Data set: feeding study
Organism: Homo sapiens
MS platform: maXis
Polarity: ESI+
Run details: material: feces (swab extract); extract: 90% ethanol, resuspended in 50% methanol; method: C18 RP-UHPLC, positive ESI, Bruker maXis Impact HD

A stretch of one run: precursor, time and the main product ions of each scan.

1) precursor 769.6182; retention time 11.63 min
mz <- c(123.042, 123.079, 124.087, 137.058, 165.089, 181.083, 193.084, 195.102, 209.080, 235.129, 237.107, 249.111, 251.125, 283.263, 284.269, 295.151, 351.173, 385.184, 387.197, 425.216, 767.597, 769.617)
intensity <- c(18, 16, 12, 13, 13, 21, 15, 15, 14, 12, 12, 13, 15, 25, 16, 12, 13, 15, 13, 13, 14, 999)

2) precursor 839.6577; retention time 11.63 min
mz <- c(99.083, 115.074, 117.090, 123.042, 123.081, 137.059, 139.075, 175.134, 177.093, 195.098, 197.077, 209.076, 233.174, 251.129, 283.266, 293.135, 309.279, 369.188, 381.190, 387.195, 403.193, 839.660)
intensity <- c(27, 31, 50, 22, 39, 30, 25, 56, 22, 28, 26, 28, 49, 21, 27, 23, 21, 20, 20, 25, 23, 999)

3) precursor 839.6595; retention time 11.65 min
mz <- c(87.046, 99.081, 108.085, 115.076, 117.091, 123.042, 123.082, 137.058, 175.131, 181.083, 197.080, 209.079, 211.095, 235.131, 255.120, 295.150, 309.279, 329.157, 409.267, 439.234, 441.212, 839.659)
intensity <- c(22, 20, 26, 35, 69, 53, 39, 20, 39, 22, 23, 26, 22, 21, 21, 19, 31, 20, 20, 20, 19, 999)

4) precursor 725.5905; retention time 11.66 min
mz <- c(123.042, 123.081, 137.059, 181.083, 195.099, 197.078, 221.115, 323.143, 341.160, 439.202, 495.267, 496.272, 551.327, 552.332, 607.393, 608.392, 663.454, 664.456, 685.438, 686.431, 723.578, 725.590)
intensity <- c(30, 29, 35, 27, 23, 32, 24, 27, 21, 26, 103, 31, 127, 51, 90, 39, 55, 30, 61, 25, 22, 999)

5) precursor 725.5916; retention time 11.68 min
mz <- c(115.076, 123.042, 123.082, 181.084, 197.080, 209.080, 251.129, 253.105, 255.121, 381.187, 439.205, 495.265, 496.268, 551.332, 552.334, 607.392, 608.399, 663.460, 664.452, 685.438, 723.572, 725.591)
intensity <- c(15, 26, 17, 24, 20, 24, 15, 16, 16, 15, 23, 72, 21, 54, 22, 40, 25, 32, 25, 38, 23, 999)

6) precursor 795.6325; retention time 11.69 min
mz <- c(117.089, 123.042, 123.082, 133.087, 137.059, 175.134, 181.084, 195.101, 197.079, 233.173, 237.112, 255.122, 283.263, 329.156, 381.188, 397.188, 403.193, 423.195, 425.210, 441.209, 793.377, 795.635)
intensity <- c(21, 45, 26, 16, 19, 17, 17, 22, 22, 22, 16, 23, 27, 17, 24, 16, 23, 16, 18, 28, 19, 999)

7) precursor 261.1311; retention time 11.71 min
mz <- c(91.056, 99.044, 123.077, 135.075, 159.079, 203.146, 259.118, 261.131)
intensity <- c(48, 66, 71, 57, 48, 57, 127, 999)

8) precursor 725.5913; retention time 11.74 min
mz <- c(123.043, 123.080, 179.067, 181.084, 195.099, 197.080, 209.079, 223.095, 237.108, 251.126, 283.267, 284.268, 309.281, 341.155, 369.188, 381.192, 495.265, 551.328, 607.391, 685.442, 723.590, 725.591)
intensity <- c(7, 12, 8, 8, 8, 7, 10, 7, 9, 9, 9, 7, 7, 7, 8, 7, 13, 13, 14, 9, 7, 999)

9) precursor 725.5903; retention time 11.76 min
mz <- c(97.065, 113.059, 123.041, 123.080, 137.058, 181.083, 197.078, 209.079, 237.110, 255.121, 267.119, 283.266, 295.155, 329.156, 369.185, 381.187, 495.265, 551.331, 607.395, 663.449, 723.581, 725.590)
intensity <- c(8, 6, 13, 10, 9, 9, 10, 10, 7, 8, 7, 10, 8, 8, 7, 7, 12, 8, 6, 6, 8, 999)

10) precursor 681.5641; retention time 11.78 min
mz <- c(123.041, 137.058, 153.054, 179.107, 181.083, 183.061, 193.085, 195.098, 197.081, 209.079, 223.095, 237.111, 255.120, 309.167, 323.145, 329.156, 357.157, 367.172, 381.190, 679.357, 679.555, 681.565)
intensity <- c(25, 15, 11, 15, 26, 10, 11, 14, 19, 16, 9, 14, 12, 11, 9, 20, 10, 10, 13, 9, 16, 999)

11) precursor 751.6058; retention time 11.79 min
mz <- c(97.064, 123.043, 137.096, 141.091, 179.070, 181.086, 183.061, 195.102, 197.077, 209.079, 211.095, 223.096, 255.122, 329.158, 353.159, 367.173, 369.190, 381.188, 387.196, 403.198, 443.221, 751.606)
intensity <- c(14, 23, 12, 9, 10, 12, 10, 12, 15, 10, 16, 11, 22, 13, 10, 9, 11, 10, 17, 10, 13, 999)

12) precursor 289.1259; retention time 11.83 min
mz <- c(109.099, 123.080, 123.116, 137.095, 151.078, 153.090, 287.111, 289.127)
intensity <- c(63, 164, 69, 73, 52, 55, 80, 999)

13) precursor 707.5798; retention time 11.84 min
mz <- c(123.042, 123.081, 137.058, 181.082, 183.063, 195.099, 197.081, 209.078, 211.095, 223.092, 237.112, 255.120, 311.145, 329.157, 369.192, 383.203, 385.182, 387.197, 399.202, 403.197, 705.359, 707.580)
intensity <- c(27, 19, 30, 16, 15, 28, 24, 25, 19, 20, 27, 33, 15, 42, 19, 15, 15, 27, 15, 27, 16, 999)

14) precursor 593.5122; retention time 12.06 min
mz <- c(123.042, 137.056, 165.051, 179.105, 181.083, 183.065, 193.083, 195.099, 197.077, 209.079, 237.111, 255.121, 293.140, 295.115, 295.150, 311.146, 313.162, 323.144, 329.158, 591.305, 591.346, 593.511)
intensity <- c(110, 42, 36, 34, 81, 35, 85, 45, 38, 64, 54, 73, 32, 33, 48, 31, 33, 33, 35, 40, 34, 999)

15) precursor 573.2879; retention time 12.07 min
mz <- c(123.041, 137.057, 181.083, 183.060, 193.083, 195.098, 197.079, 209.078, 223.093, 235.129, 237.111, 251.126, 253.104, 255.121, 267.121, 293.142, 295.150, 311.146, 313.165, 325.165, 329.155, 571.311)
intensity <- c(704, 572, 680, 326, 243, 519, 834, 565, 238, 229, 654, 316, 336, 632, 304, 272, 334, 502, 234, 240, 999, 384)

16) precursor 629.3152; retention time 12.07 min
mz <- c(123.042, 137.057, 181.084, 183.063, 195.097, 197.079, 209.078, 211.094, 237.112, 251.127, 255.120, 295.154, 311.146, 313.165, 323.148, 325.160, 327.144, 329.156, 341.155, 369.191, 627.296, 629.318)
intensity <- c(626, 462, 501, 313, 295, 315, 447, 277, 237, 229, 383, 303, 255, 279, 399, 291, 244, 999, 295, 241, 245, 212)

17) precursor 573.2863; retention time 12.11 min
mz <- c(123.041, 137.057, 139.072, 177.089, 181.084, 183.061, 195.098, 197.078, 209.078, 211.094, 223.094, 235.133, 237.111, 255.120, 267.122, 295.152, 311.147, 313.161, 325.162, 329.157, 571.271, 571.307)
intensity <- c(678, 600, 220, 238, 482, 257, 537, 721, 416, 282, 320, 243, 312, 602, 335, 261, 370, 301, 230, 999, 271, 340)

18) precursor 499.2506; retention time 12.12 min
mz <- c(123.042, 137.057, 163.072, 165.051, 179.069, 181.082, 183.063, 193.082, 195.101, 197.078, 209.079, 221.115, 223.095, 235.132, 237.110, 251.125, 255.119, 267.119, 295.153, 369.188, 497.271, 499.246)
intensity <- c(999, 424, 246, 273, 268, 588, 322, 348, 436, 316, 459, 334, 558, 265, 615, 302, 643, 246, 339, 238, 271, 236)

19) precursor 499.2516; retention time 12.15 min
mz <- c(123.042, 137.057, 139.073, 177.090, 179.068, 181.084, 183.065, 195.099, 197.077, 209.078, 223.094, 235.132, 237.109, 251.128, 255.120, 267.122, 295.153, 309.168, 311.151, 497.238, 497.277, 499.249)
intensity <- c(999, 351, 261, 392, 332, 749, 245, 559, 335, 463, 272, 325, 827, 378, 515, 347, 304, 311, 251, 290, 271, 325)

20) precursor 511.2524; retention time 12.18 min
mz <- c(123.042, 137.057, 177.088, 179.105, 181.083, 191.066, 193.084, 195.101, 209.079, 221.114, 223.095, 235.132, 237.111, 251.087, 253.140, 255.121, 267.121, 295.151, 311.145, 323.146, 509.302, 511.258)
intensity <- c(999, 237, 247, 212, 381, 228, 567, 303, 703, 203, 216, 221, 557, 200, 189, 345, 399, 231, 235, 300, 194, 254)

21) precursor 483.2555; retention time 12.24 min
mz <- c(121.062, 123.042, 137.057, 163.072, 179.067, 181.084, 183.062, 195.099, 197.078, 209.079, 221.116, 223.096, 235.131, 237.109, 251.123, 255.124, 267.120, 277.142, 293.136, 295.152, 481.240, 483.252)
intensity <- c(182, 999, 393, 194, 334, 514, 210, 257, 443, 612, 239, 433, 371, 694, 243, 258, 250, 303, 262, 360, 290, 336)

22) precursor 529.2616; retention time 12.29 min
mz <- c(123.041, 137.057, 179.104, 181.083, 183.064, 193.085, 195.097, 197.079, 209.079, 211.094, 223.094, 235.130, 237.111, 255.121, 267.121, 281.137, 283.115, 323.145, 325.159, 329.162, 527.246, 529.264)
intensity <- c(999, 448, 217, 773, 209, 261, 230, 499, 775, 311, 397, 209, 319, 530, 512, 214, 379, 251, 249, 216, 278, 256)

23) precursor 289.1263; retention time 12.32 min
mz <- c(121.101, 145.102, 287.115, 289.124)
intensity <- c(46, 56, 58, 999)

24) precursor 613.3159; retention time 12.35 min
mz <- c(121.063, 123.043, 137.057, 181.085, 183.063, 193.084, 195.100, 197.080, 209.081, 223.093, 235.129, 237.110, 253.105, 255.122, 295.151, 311.147, 323.148, 325.164, 329.158, 341.162, 611.297, 613.321)
intensity <- c(314, 999, 330, 597, 335, 321, 403, 519, 538, 336, 291, 772, 350, 503, 558, 630, 330, 293, 809, 282, 307, 296)

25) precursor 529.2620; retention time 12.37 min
mz <- c(123.042, 137.057, 179.104, 181.083, 183.065, 193.084, 195.100, 197.079, 207.100, 209.079, 211.095, 223.096, 237.109, 253.104, 255.119, 267.121, 271.115, 281.135, 283.114, 311.144, 339.179, 529.261)
intensity <- c(999, 549, 268, 660, 300, 308, 317, 492, 269, 875, 291, 440, 446, 310, 441, 470, 243, 291, 388, 245, 248, 408)

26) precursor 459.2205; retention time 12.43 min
mz <- c(123.042, 137.058, 163.072, 165.053, 177.089, 179.068, 179.103, 181.084, 183.063, 195.101, 197.080, 209.080, 211.094, 237.111, 251.127, 253.101, 255.120, 269.137, 329.159, 457.238, 457.346, 459.225)
intensity <- c(999, 457, 172, 312, 147, 274, 195, 384, 538, 143, 791, 176, 147, 229, 208, 159, 823, 433, 247, 213, 171, 191)

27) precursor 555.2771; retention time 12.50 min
mz <- c(123.042, 137.057, 165.051, 179.068, 179.105, 181.084, 193.083, 195.099, 197.078, 209.078, 221.115, 223.097, 235.132, 237.108, 251.126, 255.123, 295.152, 311.146, 313.157, 552.636, 553.292, 555.273)
intensity <- c(998, 630, 302, 370, 323, 999, 480, 573, 470, 725, 305, 393, 364, 584, 328, 358, 392, 417, 312, 564, 360, 286)

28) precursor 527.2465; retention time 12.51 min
mz <- c(123.042, 137.058, 179.068, 179.105, 181.085, 195.098, 197.080, 207.100, 209.079, 211.095, 221.115, 223.095, 237.110, 251.124, 253.107, 255.119, 267.120, 281.135, 295.152, 325.159, 329.159, 525.303)
intensity <- c(999, 317, 278, 231, 524, 334, 326, 369, 985, 274, 487, 475, 546, 285, 233, 291, 576, 302, 454, 280, 250, 298)

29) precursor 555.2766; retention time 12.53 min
mz <- c(121.063, 123.041, 137.057, 177.088, 179.067, 179.106, 181.084, 193.084, 195.100, 197.078, 209.078, 221.115, 223.092, 237.110, 253.104, 255.119, 267.119, 269.138, 277.143, 295.151, 311.147, 552.636)
intensity <- c(279, 999, 415, 283, 242, 316, 704, 306, 380, 252, 552, 287, 244, 560, 257, 283, 362, 257, 350, 418, 267, 733)

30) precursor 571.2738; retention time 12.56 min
mz <- c(123.042, 137.058, 181.084, 183.064, 193.083, 195.100, 197.079, 209.079, 211.094, 221.115, 237.111, 251.125, 253.139, 255.119, 267.121, 283.116, 293.136, 295.152, 311.148, 325.158, 329.155, 569.294)
intensity <- c(999, 607, 827, 356, 434, 677, 640, 624, 383, 350, 491, 387, 323, 638, 404, 284, 373, 374, 473, 421, 545, 451)

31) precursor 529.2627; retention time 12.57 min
mz <- c(123.041, 137.057, 165.051, 179.068, 179.104, 181.083, 183.060, 193.085, 195.099, 197.080, 209.078, 221.116, 223.094, 237.110, 251.126, 255.120, 267.120, 269.134, 271.115, 283.117, 329.157, 529.265)
intensity <- c(999, 365, 211, 323, 209, 513, 197, 240, 300, 393, 620, 240, 474, 285, 284, 409, 512, 208, 207, 318, 259, 200)

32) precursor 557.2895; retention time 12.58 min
mz <- c(121.062, 123.042, 137.057, 181.084, 193.082, 195.099, 197.079, 209.079, 211.093, 223.093, 235.131, 237.110, 239.088, 255.120, 267.119, 283.115, 295.116, 295.151, 311.145, 329.158, 555.271, 557.296)
intensity <- c(275, 999, 563, 844, 269, 329, 508, 466, 328, 306, 320, 619, 241, 511, 303, 362, 253, 352, 379, 275, 349, 370)

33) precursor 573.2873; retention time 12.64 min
mz <- c(123.042, 137.057, 177.088, 181.084, 183.062, 195.099, 197.079, 209.080, 211.094, 223.095, 237.109, 251.124, 253.141, 255.121, 267.121, 283.116, 295.152, 311.149, 313.163, 325.165, 329.158, 571.283)
intensity <- c(924, 454, 306, 628, 283, 537, 810, 522, 294, 286, 351, 343, 266, 710, 365, 330, 297, 346, 326, 375, 999, 286)

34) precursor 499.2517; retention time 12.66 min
mz <- c(121.061, 123.042, 137.057, 179.068, 179.104, 181.084, 193.081, 195.099, 197.078, 209.079, 223.094, 235.131, 237.111, 253.106, 253.143, 255.121, 295.155, 309.131, 309.167, 311.147, 497.271, 499.257)
intensity <- c(295, 999, 395, 489, 274, 931, 315, 389, 592, 556, 445, 432, 811, 373, 278, 770, 556, 270, 362, 292, 388, 296)

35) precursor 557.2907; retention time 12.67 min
mz <- c(123.042, 137.058, 179.070, 181.083, 183.062, 193.083, 195.100, 197.079, 209.079, 223.092, 237.108, 251.126, 255.121, 267.120, 283.113, 295.116, 295.151, 307.151, 311.146, 329.157, 555.279, 557.294)
intensity <- c(999, 366, 340, 852, 247, 314, 600, 463, 574, 392, 423, 319, 467, 470, 269, 389, 418, 265, 430, 259, 302, 334)

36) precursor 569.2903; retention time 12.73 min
mz <- c(123.042, 137.057, 181.083, 195.098, 197.080, 209.079, 221.115, 223.093, 235.130, 237.109, 255.120, 267.121, 271.115, 295.115, 295.153, 311.146, 313.163, 323.145, 325.164, 329.155, 567.276, 569.294)
intensity <- c(999, 497, 582, 458, 545, 764, 287, 319, 286, 492, 388, 443, 285, 343, 452, 280, 280, 326, 390, 437, 410, 381)

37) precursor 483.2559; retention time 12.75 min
mz <- c(123.041, 137.058, 179.068, 181.083, 183.063, 193.084, 195.099, 197.080, 209.080, 221.115, 223.093, 235.130, 237.110, 251.123, 255.123, 267.123, 279.156, 295.153, 351.179, 481.240, 481.269, 483.259)
intensity <- c(999, 274, 423, 628, 312, 437, 465, 275, 720, 412, 385, 324, 950, 350, 335, 237, 247, 372, 319, 327, 264, 410)

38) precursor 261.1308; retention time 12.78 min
mz <- c(259.113, 261.131)
intensity <- c(300, 999)

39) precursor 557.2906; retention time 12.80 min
mz <- c(123.042, 137.057, 177.088, 181.083, 193.084, 195.099, 197.078, 209.078, 221.114, 223.094, 235.129, 237.110, 251.123, 253.104, 255.120, 267.120, 281.136, 295.151, 311.146, 313.163, 555.272, 557.284)
intensity <- c(899, 592, 245, 999, 320, 460, 383, 436, 292, 461, 290, 317, 338, 293, 517, 292, 236, 317, 356, 258, 382, 322)

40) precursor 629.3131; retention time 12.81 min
mz <- c(123.042, 137.057, 177.089, 181.084, 193.085, 195.099, 197.079, 209.079, 223.095, 237.112, 251.125, 253.107, 255.120, 267.122, 295.151, 311.146, 323.151, 325.160, 329.157, 341.156, 385.183, 627.324)
intensity <- c(999, 574, 306, 536, 265, 400, 471, 641, 281, 432, 253, 319, 548, 253, 301, 336, 363, 275, 808, 519, 284, 297)

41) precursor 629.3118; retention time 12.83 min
mz <- c(123.042, 137.058, 179.068, 181.084, 195.100, 197.079, 209.076, 211.094, 223.094, 237.110, 251.126, 255.120, 267.121, 295.151, 309.171, 311.146, 313.163, 323.146, 325.161, 329.158, 341.155, 627.302)
intensity <- c(593, 327, 149, 321, 272, 383, 440, 187, 217, 266, 167, 379, 205, 150, 147, 239, 183, 172, 286, 999, 225, 153)

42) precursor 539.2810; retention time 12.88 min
mz <- c(123.042, 137.058, 181.083, 193.084, 195.099, 197.079, 209.079, 221.118, 223.093, 237.112, 251.089, 253.104, 253.139, 267.123, 277.142, 279.120, 281.135, 293.136, 295.116, 295.150, 537.265, 539.280)
intensity <- c(999, 391, 828, 390, 315, 275, 614, 289, 336, 686, 356, 373, 320, 347, 293, 295, 303, 306, 377, 563, 359, 332)

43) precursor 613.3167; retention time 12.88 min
mz <- c(123.042, 137.058, 181.084, 193.085, 195.099, 197.080, 209.080, 211.095, 223.094, 237.111, 251.124, 253.107, 255.121, 267.121, 295.149, 309.168, 311.148, 313.162, 329.159, 341.159, 351.176, 611.309)
intensity <- c(999, 491, 680, 443, 481, 737, 646, 333, 442, 427, 356, 361, 470, 354, 358, 337, 487, 466, 974, 435, 314, 386)

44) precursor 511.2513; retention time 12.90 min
mz <- c(123.041, 137.057, 177.089, 179.067, 181.082, 183.064, 193.085, 195.099, 197.078, 207.101, 209.079, 221.116, 237.110, 239.091, 251.124, 267.121, 281.135, 283.118, 295.154, 381.184, 509.266, 511.254)
intensity <- c(956, 496, 226, 355, 711, 251, 362, 323, 329, 320, 999, 308, 605, 249, 529, 605, 302, 222, 384, 254, 375, 272)

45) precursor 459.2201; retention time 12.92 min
mz <- c(123.043, 123.081, 137.058, 165.052, 179.070, 181.085, 183.063, 193.086, 197.079, 209.078, 211.093, 221.115, 223.095, 237.108, 253.104, 255.121, 267.120, 269.132, 325.162, 329.156, 457.200, 457.349)
intensity <- c(999, 163, 679, 239, 236, 428, 319, 236, 573, 286, 208, 205, 240, 245, 200, 847, 255, 268, 200, 423, 163, 212)

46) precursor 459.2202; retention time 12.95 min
mz <- c(123.042, 137.058, 151.074, 165.054, 179.067, 181.084, 183.061, 193.083, 195.099, 197.078, 209.078, 223.096, 237.110, 237.149, 239.090, 251.124, 253.101, 255.120, 269.133, 325.160, 329.154, 457.244)
intensity <- c(999, 506, 143, 222, 182, 352, 397, 286, 307, 461, 251, 197, 363, 131, 152, 155, 141, 458, 320, 175, 150, 143)

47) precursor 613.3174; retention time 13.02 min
mz <- c(123.042, 137.057, 181.084, 183.063, 195.101, 197.078, 209.079, 223.095, 237.110, 251.124, 253.104, 255.121, 267.121, 295.152, 311.148, 313.163, 323.149, 325.161, 329.159, 367.174, 611.331, 613.318)
intensity <- c(999, 456, 800, 354, 400, 657, 493, 517, 819, 398, 380, 632, 365, 517, 434, 451, 336, 353, 965, 310, 369, 645)

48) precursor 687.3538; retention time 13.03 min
mz <- c(123.042, 137.058, 181.084, 183.063, 195.099, 197.080, 209.078, 235.130, 237.111, 253.105, 255.121, 267.122, 295.152, 311.146, 313.162, 329.158, 341.157, 369.189, 381.187, 385.182, 387.201, 685.439)
intensity <- c(702, 549, 668, 355, 264, 607, 539, 316, 475, 268, 596, 266, 348, 256, 249, 999, 356, 525, 284, 311, 335, 261)

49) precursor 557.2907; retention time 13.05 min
mz <- c(123.042, 137.058, 179.068, 181.085, 195.101, 197.079, 209.077, 211.095, 223.095, 235.132, 237.111, 239.124, 253.107, 253.143, 255.120, 267.121, 293.136, 293.172, 295.152, 311.146, 555.303, 557.292)
intensity <- c(999, 420, 250, 887, 543, 384, 467, 317, 316, 332, 612, 274, 237, 417, 553, 378, 234, 254, 426, 265, 348, 320)

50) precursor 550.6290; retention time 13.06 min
mz <- c(123.042, 137.059, 179.070, 181.083, 193.083, 195.099, 197.079, 209.078, 211.093, 235.096, 237.110, 251.126, 253.107, 255.121, 279.120, 281.138, 293.136, 295.116, 307.154, 323.146, 329.154, 550.630)
intensity <- c(107, 36, 29, 53, 37, 33, 53, 44, 33, 31, 32, 26, 26, 52, 26, 30, 28, 33, 30, 25, 22, 999)

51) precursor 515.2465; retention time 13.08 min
mz <- c(123.042, 137.057, 165.053, 179.068, 179.105, 181.084, 183.064, 193.084, 195.099, 197.079, 209.079, 211.092, 237.111, 251.127, 253.104, 255.120, 267.121, 269.135, 295.155, 311.146, 325.164, 513.268)
intensity <- c(999, 462, 233, 209, 219, 642, 280, 260, 322, 481, 508, 207, 435, 358, 207, 435, 405, 206, 213, 257, 320, 297)

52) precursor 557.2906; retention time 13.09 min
mz <- c(123.042, 137.057, 181.084, 183.064, 195.100, 197.079, 209.079, 211.093, 221.118, 223.095, 235.131, 237.110, 253.106, 253.140, 255.120, 267.120, 269.135, 295.153, 311.151, 313.165, 555.301, 557.289)
intensity <- c(999, 477, 663, 284, 626, 535, 513, 270, 238, 373, 258, 431, 283, 289, 361, 254, 251, 387, 243, 295, 312, 262)

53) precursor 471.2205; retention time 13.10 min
mz <- c(121.062, 123.042, 137.057, 181.084, 183.063, 195.098, 197.077, 207.100, 209.079, 221.114, 223.094, 237.112, 251.089, 251.125, 255.119, 267.118, 281.136, 283.114, 295.150, 325.161, 341.155, 469.242)
intensity <- c(191, 646, 300, 434, 268, 375, 305, 214, 999, 222, 350, 275, 227, 185, 279, 514, 290, 264, 187, 203, 223, 516)
